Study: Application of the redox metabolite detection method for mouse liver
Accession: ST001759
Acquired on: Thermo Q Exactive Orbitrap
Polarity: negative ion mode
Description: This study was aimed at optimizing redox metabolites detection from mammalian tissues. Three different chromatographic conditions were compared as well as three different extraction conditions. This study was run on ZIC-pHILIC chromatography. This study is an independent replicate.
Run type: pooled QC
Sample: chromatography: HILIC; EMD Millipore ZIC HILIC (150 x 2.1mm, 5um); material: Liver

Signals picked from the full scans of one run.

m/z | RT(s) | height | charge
93.019 | 960 | 3.3e4 | -
220.936 | 960 | 3.0e4 | -
96.977 | 961 | 5.7e4 | -
153.092 | 961 | 2.2e4 | -
126.020 | 961 | 1.8e4 | -
428.826 | 963 | 2.0e4 | -
227.129 | 963 | 1.8e4 | -
191.020 | 963 | 1.8e4 | -
145.087 | 963 | 1.6e4 | -
166.015 | 963 | 1.5e4 | -
197.155 | 963 | 1.5e4 | -
150.938 | 963 | 1.5e4 | -
93.019 | 964 | 3.2e4 | -
86.025 | 964 | 2.3e4 | -
105.056 | 964 | 2.1e4 | -
134.961 | 964 | 1.5e4 | -
153.031 | 964 | 1.5e4 | -
96.978 | 966 | 6.1e4 | -
255.901 | 966 | 1.9e4 | -
416.841 | 966 | 1.8e4 | -
388.855 | 966 | 1.7e4 | -
139.077 | 966 | 1.6e4 | -
192.103 | 966 | 1.5e4 | -
164.940 | 967 | 1.9e4 | -
188.954 | 969 | 2.9e4 | -
167.038 | 969 | 2.2e4 | -
225.186 | 969 | 1.8e4 | -
255.919 | 969 | 1.6e4 | -
235.134 | 969 | 1.5e4 | -
127.015 | 969 | 1.5e4 | -
312.172 | 970 | 2.2e4 | -
221.155 | 970 | 2.0e4 | -
235.954 | 970 | 1.9e4 | -
352.895 | 970 | 1.7e4 | -
235.905 | 972 | 2.5e4 | -
96.009 | 972 | 2.2e4 | -
111.045 | 972 | 2.1e4 | -
251.166 | 972 | 1.8e4 | -
179.056 | 972 | 1.7e4 | -
141.056 | 972 | 1.5e4 | -
112.004 | 972 | 1.5e4 | -
160.062 | 973 | 2.8e4 | -
450.817 | 973 | 1.8e4 | -
113.036 | 973 | 1.8e4 | -
292.892 | 973 | 1.7e4 | -
266.151 | 973 | 1.6e4 | -
166.051 | 973 | 1.5e4 | -
166.015 | 973 | 1.5e4 | -
276.932 | 975 | 1.7e4 | -
316.875 | 975 | 1.6e4 | -
163.113 | 976 | 2.3e4 | -
125.097 | 976 | 2.0e4 | -
200.958 | 976 | 1.6e4 | -
96.960 | 976 | 1.5e4 | -
183.139 | 976 | 1.5e4 | -
238.889 | 978 | 3.5e4 | -
428.826 | 978 | 1.6e4 | -
170.082 | 978 | 1.5e4 | -
241.145 | 979 | 2.9e4 | -
165.997 | 979 | 2.2e4 | -
410.825 | 979 | 2.0e4 | -
158.976 | 979 | 1.7e4 | -
207.139 | 979 | 1.7e4 | -
119.050 | 979 | 1.6e4 | -
139.015 | 979 | 1.5e4 | -
166.023 | 981 | 2.4e4 | -
268.925 | 981 | 1.7e4 | -
224.083 | 982 | 4.0e4 | -
416.842 | 982 | 1.9e4 | -
166.044 | 982 | 1.6e4 | -
96.977 | 984 | 5.9e4 | -
221.118 | 984 | 2.2e4 | -
213.143 | 984 | 1.9e4 | -
227.129 | 984 | 1.6e4 | -
235.954 | 987 | 1.9e4 | -
168.949 | 987 | 1.9e4 | -
93.019 | 988 | 3.6e4 | -
251.947 | 988 | 2.2e4 | -
159.103 | 988 | 1.9e4 | -
173.118 | 988 | 1.8e4 | -
212.075 | 988 | 1.6e4 | -
221.182 | 990 | 2.2e4 | -
149.061 | 990 | 2.0e4 | -
139.077 | 990 | 1.9e4 | -
179.056 | 990 | 1.5e4 | -
306.986 | 991 | 2.2e4 | -
94.030 | 991 | 1.7e4 | -
322.862 | 991 | 1.6e4 | -
116.072 | 991 | 1.6e4 | -
96.977 | 993 | 5.2e4 | -
141.056 | 993 | 1.9e4 | -
183.968 | 993 | 1.9e4 | -
153.031 | 993 | 1.7e4 | -
234.933 | 993 | 1.5e4 | -
255.901 | 993 | 1.5e4 | -
105.056 | 996 | 2.0e4 | -
191.020 | 996 | 1.9e4 | -
162.093 | 996 | 1.8e4 | -
164.939 | 996 | 1.8e4 | -
126.020 | 996 | 1.5e4 | -
